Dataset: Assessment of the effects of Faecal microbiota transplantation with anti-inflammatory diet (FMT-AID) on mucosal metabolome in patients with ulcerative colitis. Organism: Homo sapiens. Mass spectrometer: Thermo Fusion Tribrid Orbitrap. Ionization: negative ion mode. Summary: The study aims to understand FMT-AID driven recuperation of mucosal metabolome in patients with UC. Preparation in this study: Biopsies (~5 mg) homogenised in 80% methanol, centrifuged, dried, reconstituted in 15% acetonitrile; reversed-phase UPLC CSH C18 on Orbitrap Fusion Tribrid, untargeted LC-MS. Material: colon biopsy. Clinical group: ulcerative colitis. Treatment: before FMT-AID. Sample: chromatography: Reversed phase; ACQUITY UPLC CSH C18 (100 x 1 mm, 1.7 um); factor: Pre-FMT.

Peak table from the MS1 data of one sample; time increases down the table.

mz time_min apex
285.0519 8.75 8.2e4
515.1925 8.75 4.6e4
440.8891 8.75 2.3e4
233.0573 8.75 1.9e4
266.0181 8.75 1.7e4
694.1738 8.75 1.5e4
247.0726 8.75 1.4e4
119.9468 8.75 1.3e4
407.2077 8.75 1.2e4
273.1346 8.75 1.2e4
187.0401 8.75 1.0e4
125.0355 8.75 1.0e4
259.9339 8.75 9.1e3
163.0400 8.78 9.4e4
387.1087 8.78 8.5e4
378.9186 8.78 7.5e4
343.2127 8.78 3.0e4
385.2234 8.78 2.8e4
643.3209 8.78 1.8e4
207.0662 8.78 1.7e4
508.8765 8.78 1.7e4
236.0256 8.78 1.2e4
445.2446 8.78 1.1e4
286.9698 8.78 1.1e4
109.0293 8.78 7.5e3
208.9216 8.78 6.9e3
116.9423 8.78 6.8e3
230.9970 8.81 6.2e4
140.9859 8.81 5.7e4
301.0718 8.81 4.7e4
146.9385 8.81 4.0e4
446.9060 8.81 3.5e4
231.0516 8.81 3.4e4
223.0963 8.81 2.4e4
257.0491 8.81 2.4e4
215.9218 8.81 1.6e4
232.9148 8.81 1.5e4
306.9191 8.81 1.5e4
458.8618 8.81 1.1e4
349.9068 8.81 9.8e3
259.1553 8.81 9.7e3
207.9676 8.81 7.6e3
117.9248 8.81 7.4e3
232.5612 8.84 3.8e4
246.0750 8.84 3.2e4
711.2875 8.84 2.9e4
221.9867 8.84 2.4e4
265.1083 8.84 2.2e4
326.9035 8.84 2.0e4
231.1603 8.84 1.6e4
300.9022 8.84 1.3e4
299.0517 8.84 1.1e4
297.2437 8.84 8.3e3
264.0516 8.84 8.1e3
259.0103 8.84 7.6e3
324.8824 8.84 6.6e3
213.1133 8.87 4.9e4
384.0088 8.87 3.1e4
416.1288 8.87 1.7e4
90.9967 8.87 9.4e3
229.0442 8.87 8.8e3
176.9521 8.87 8.3e3
240.0750 8.87 8.3e3
104.9288 8.87 8.1e3
420.2507 8.87 7.4e3
242.0130 8.87 7.3e3
294.9861 8.90 8.4e4
248.9804 8.90 7.9e4
299.0207 8.90 4.3e4
413.2183 8.90 3.2e4
213.0153 8.90 1.7e4
355.1763 8.90 1.3e4
429.2134 8.90 1.2e4
130.9288 8.90 1.0e4
159.9793 8.90 8.1e3
258.0443 8.90 7.7e3
154.0145 8.90 7.2e3
395.1714 8.93 4.0e4
421.1870 8.93 4.0e4
299.0391 8.93 3.7e4
339.1816 8.93 3.4e4
239.1290 8.93 3.2e4
345.2284 8.93 2.9e4
541.2657 8.93 2.8e4
329.1906 8.93 1.9e4
299.0173 8.93 1.8e4
289.1659 8.93 1.5e4
299.0468 8.93 1.4e4
446.9617 8.93 1.3e4
456.9880 8.93 1.3e4
359.1715 8.93 1.1e4
712.2909 8.93 1.1e4
301.2021 8.93 9.7e3
452.9645 8.93 8.8e3
531.2239 8.93 8.5e3
360.1852 8.93 7.7e3
408.2160 8.93 7.3e3
413.2547 8.93 6.7e3
300.0385 8.96 8.8e4
223.0977 8.96 7.0e4
385.1870 8.96 4.8e4
240.0515 8.96 2.9e4
527.2138 8.96 2.8e4
435.0060 8.96 2.7e4
428.9892 8.96 2.4e4
112.9989 8.96 1.7e4
257.1396 8.96 1.7e4
411.2025 8.96 1.6e4
302.1975 8.96 1.6e4
518.9583 8.96 9.4e3
398.9561 8.96 8.7e3
224.9994 8.96 7.7e3
74.7582 8.96 7.2e3
159.1026 8.98 1.2e5
828.4523 8.98 8.7e4
255.0413 8.98 6.5e4
300.0289 8.98 4.7e4
154.9904 8.98 4.2e4
225.1133 8.98 2.8e4
237.0305 8.98 2.5e4
621.0515 8.98 2.0e4
356.9898 8.98 2.0e4
407.2077 8.98 1.7e4
342.2286 8.98 1.6e4
209.1184 8.98 1.4e4
179.1077 8.98 1.4e4
74.7575 8.98 1.3e4
372.0297 8.98 1.0e4
112.9723 8.98 9.2e3
116.9145 8.98 6.9e3
299.0412 9.01 4.8e4
166.0509 9.01 2.9e4
287.1501 9.01 2.7e4
539.2500 9.01 2.5e4
389.0006 9.01 1.6e4
211.0513 9.01 1.1e4
272.1869 9.04 1.0e5
353.1607 9.04 6.8e4
483.2350 9.04 6.6e4
253.1083 9.04 5.5e4
304.0464 9.04 4.1e4
299.0866 9.04 3.1e4
209.0820 9.04 2.8e4
299.0441 9.04 2.2e4
525.2709 9.04 1.9e4
273.1710 9.04 9.0e3
269.0457 9.07 7.4e4
146.9232 9.07 5.2e4
91.0127 9.07 3.7e4
179.0713 9.07 2.2e4
283.1553 9.07 1.8e4
287.6120 9.07 1.6e4
391.2130 9.07 1.5e4
261.0882 9.07 1.5e4
432.2425 9.07 1.4e4
84.9905 9.07 1.2e4
170.0458 9.07 1.0e4
417.2132 9.10 2.4e4
238.0776 9.10 1.6e4
520.9105 9.10 8.4e3
130.9286 9.10 8.1e3
310.9311 9.13 1.2e5
169.0869 9.13 9.5e4
235.0978 9.13 2.3e4
475.1976 9.13 2.1e4
237.1114 9.13 2.0e4
203.1289 9.13 1.8e4
365.1971 9.13 1.2e4
390.8744 9.13 1.1e4
375.2754 9.13 9.6e3
281.1760 9.13 9.4e3
171.9469 9.13 8.7e3
141.0192 9.13 7.8e3
409.1870 9.16 1.2e5
192.9288 9.16 1.0e5
316.9480 9.16 8.4e4
325.1660 9.16 6.3e4
91.0132 9.16 4.2e4
289.0696 9.16 4.0e4
260.9164 9.16 3.8e4
384.9355 9.16 3.6e4
328.9039 9.16 3.2e4
113.9888 9.16 3.2e4
316.2130 9.16 3.0e4
353.1966 9.16 2.6e4
514.8934 9.16 2.1e4
267.0876 9.16 1.8e4
143.0712 9.16 1.8e4
255.0728 9.16 1.7e4
322.8869 9.16 1.6e4
299.9192 9.16 1.4e4
160.9766 9.16 1.3e4
330.8993 9.16 1.3e4
245.0490 9.16 1.2e4
102.9486 9.16 9.6e3
309.1747 9.16 8.8e3
429.2131 9.19 1.2e5
237.1135 9.19 6.2e4
241.1447 9.19 6.1e4
291.1602 9.19 4.1e4
194.9243 9.19 4.0e4
625.2618 9.19 3.4e4
173.5393 9.19 3.0e4
396.8912 9.19 1.9e4
238.9318 9.19 1.9e4
395.2076 9.19 1.9e4
211.1340 9.19 1.9e4
452.9230 9.19 1.7e4
262.9118 9.19 1.5e4
68.9956 9.19 9.8e3
203.4987 9.19 9.4e3
535.3107 9.19 8.8e3
613.2937 9.19 8.6e3
202.0723 9.19 7.9e3
225.1497 9.22 3.9e4
333.0957 9.22 3.4e4
357.0619 9.22 2.8e4
198.9316 9.22 2.5e4
259.1552 9.22 2.4e4
199.1340 9.22 2.1e4
104.9537 9.22 1.9e4
278.1400 9.22 1.3e4
289.1059 9.25 7.8e4
227.1290 9.25 6.8e4
399.2026 9.25 6.7e4
378.1511 9.25 5.2e4
357.0930 9.25 4.8e4
411.2389 9.25 4.4e4
335.1016 9.25 3.0e4
221.1184 9.25 2.1e4
437.2166 9.25 2.0e4
90.9950 9.25 2.0e4
371.2441 9.25 1.9e4
159.9390 9.25 9.3e3
349.2022 9.28 6.4e4
431.2288 9.28 6.2e4
102.9566 9.28 5.2e4
271.1552 9.28 4.6e4
345.2284 9.28 3.3e4
297.1345 9.28 3.2e4
415.2341 9.28 3.2e4
319.1163 9.28 2.5e4
226.9661 9.28 2.4e4
279.1239 9.28 1.9e4
337.1659 9.28 1.3e4
148.9389 9.28 1.2e4
286.2025 9.31 1.1e5
380.2211 9.31 8.4e4
393.2284 9.31 8.2e4
272.1869 9.31 6.9e4
294.1842 9.31 5.5e4
383.2440 9.31 4.3e4
258.9160 9.31 2.7e4
279.1603 9.31 2.3e4
189.9316 9.31 2.3e4
403.2702 9.31 1.5e4
367.1587 9.31 1.5e4
213.9639 9.31 1.1e4
188.9515 9.31 1.0e4
159.9469 9.31 9.0e3
177.0920 9.34 5.4e4
553.2293 9.34 2.9e4
409.2235 9.34 2.5e4
233.1184 9.34 2.4e4
676.1630 9.34 1.7e4
299.0528 9.34 1.4e4
339.1815 9.34 1.0e4
658.1729 9.37 1.0e5
431.1712 9.37 9.1e4
327.2178 9.37 7.9e4
682.1501 9.37 7.8e4
632.1731 9.37 7.5e4
269.1396 9.37 7.4e4
728.1560 9.37 6.9e4
473.2394 9.37 4.3e4
426.2264 9.37 4.1e4
293.1797 9.37 3.8e4
397.2207 9.37 3.2e4
254.0130 9.37 2.3e4
453.1227 9.37 2.0e4
472.2459 9.37 1.3e4
232.9319 9.37 1.1e4
437.0914 9.37 1.1e4
208.9216 9.37 8.6e3
446.2033 9.40 1.0e5
541.2657 9.40 4.5e4
383.2077 9.40 4.4e4
247.1705 9.40 3.9e4
209.0820 9.40 2.8e4
301.1658 9.40 2.2e4
218.9635 9.40 2.0e4
238.0722 9.40 1.5e4
301.2023 9.40 1.3e4
463.3025 9.40 1.1e4
116.9309 9.40 8.2e3
241.1446 9.43 1.2e5
600.2967 9.43 2.5e4
317.1971 9.43 2.4e4
267.1603 9.43 2.2e4
130.9468 9.43 1.0e4
430.2082 9.46 9.2e4
420.3430 9.46 7.0e4
499.1641 9.46 5.1e4
405.1865 9.46 4.4e4
185.1183 9.46 3.9e4
91.0129 9.46 3.3e4
493.1840 9.46 3.0e4
223.1340 9.46 3.0e4
130.9285 9.46 1.4e4
227.0481 9.49 1.1e5
256.1919 9.49 1.1e5
785.4747 9.49 9.0e4
464.2767 9.49 8.7e4
187.1339 9.49 8.3e4
191.1077 9.49 7.3e4
394.2964 9.49 6.2e4
700.4372 9.49 4.5e4
311.1861 9.49 3.9e4
229.0452 9.49 3.2e4
105.0623 9.49 2.6e4
504.3083 9.49 2.4e4
714.4527 9.49 2.1e4
672.4056 9.49 2.0e4
273.1709 9.49 1.4e4
239.0598 9.49 1.2e4
100.9224 9.49 1.0e4
341.1607 9.49 1.0e4
330.8991 9.49 9.6e3
686.4213 9.52 4.6e4
509.2996 9.52 4.5e4
640.4004 9.52 3.4e4
285.1709 9.52 1.5e4
421.2214 9.52 1.5e4
183.1026 9.52 1.5e4
396.8910 9.52 1.1e4
315.1814 9.55 5.2e4
211.1340 9.55 2.4e4
102.9333 9.55 1.7e4
114.9897 9.55 1.2e4
221.1547 9.58 1.1e5
377.1583 9.58 1.1e5
227.1290 9.58 7.4e4
209.1548 9.58 3.9e4
462.2992 9.58 3.9e4
255.0795 9.58 3.8e4
220.1468 9.58 3.5e4
624.2965 9.58 2.6e4
323.1864 9.58 2.0e4
283.0614 9.58 1.9e4
187.9418 9.58 1.4e4
294.9537 9.58 9.2e3
394.8907 9.58 8.7e3
271.0726 9.61 1.2e5
329.1526 9.61 7.9e4
210.0772 9.61 5.9e4
355.1764 9.61 5.8e4
213.1497 9.61 4.6e4
195.1390 9.61 3.6e4
429.1507 9.61 3.1e4
393.1013 9.61 3.1e4
356.1714 9.61 2.9e4
337.1661 9.61 2.9e4
423.1337 9.61 2.3e4
447.1663 9.61 1.9e4
397.2596 9.61 1.8e4
299.1865 9.61 1.7e4
269.1760 9.61 1.7e4
464.3146 9.61 1.6e4
146.9658 9.61 1.6e4
704.3375 9.61 1.4e4
169.1233 9.64 7.2e4
636.3498 9.64 7.1e4
339.1816 9.64 5.1e4
377.2335 9.64 5.0e4
325.2019 9.64 4.4e4
491.1349 9.64 3.8e4
338.2339 9.64 3.0e4
172.9579 9.64 2.4e4
558.3335 9.64 2.2e4
416.2477 9.64 1.6e4
365.1405 9.64 1.6e4
355.1677 9.64 1.3e4
195.0663 9.64 1.2e4
321.1460 9.64 9.4e3
215.1289 9.67 1.2e5
355.2491 9.67 7.3e4
473.2522 9.67 7.1e4
307.1549 9.67 2.7e4
506.3253 9.67 2.4e4
427.1582 9.67 2.1e4
475.1639 9.67 1.2e4
467.2651 9.69 1.2e5
399.2025 9.69 1.1e5
343.1399 9.69 5.6e4
255.1603 9.69 5.3e4
331.1916 9.69 4.1e4
283.2433 9.69 2.4e4
287.1865 9.69 1.9e4
207.0122 9.69 1.9e4
331.2490 9.69 1.9e4
